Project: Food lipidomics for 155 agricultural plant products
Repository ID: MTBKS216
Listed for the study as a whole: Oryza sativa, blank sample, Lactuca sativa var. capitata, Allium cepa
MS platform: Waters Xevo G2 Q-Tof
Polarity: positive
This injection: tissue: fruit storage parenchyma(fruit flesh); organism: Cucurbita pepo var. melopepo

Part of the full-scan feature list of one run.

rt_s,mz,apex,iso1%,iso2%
837,129.105,5.9e2,-,-
837,235.179,6.4e2,-,-
838,171.143,5.4e2,-,-
839,135.100,7.2e2,-,-
839,105.956,4.7e2,-,-
840,156.108,5.7e2,-,-
840,193.141,5.5e2,-,-
840,251.183,8.8e2,-,-
840,134.118,6.6e2,-,-
841,267.148,1.1e3,-,-
841,151.096,5.3e2,-,-
842,195.122,6.1e2,-,-
842,155.109,4.6e2,-,-
842,190.958,1.3e3,-,-
845,129.101,7.2e2,-,-
846,241.204,4.8e2,-,-
846,116.071,8.9e2,-,-
847,251.188,1.0e3,29,-
848,267.146,9.4e2,-,-
848,228.196,1.0e3,-,-
848,103.958,7.3e2,-,-
850,103.955,1.0e3,-,-
851,279.157,5.4e2,-,-
854,228.195,1.3e3,-,-
854,171.150,1.2e3,-,-
854,134.114,5.5e2,-,-
855,251.180,5.4e2,-,-
857,226.185,5.2e2,-,-
858,235.189,6.5e2,-,-
858,171.147,1.2e3,9,-
858,163.133,4.6e2,-,-
859,121.039,4.7e2,-,-
859,139.045,1.3e3,-,-
862,228.193,1.2e3,-,-
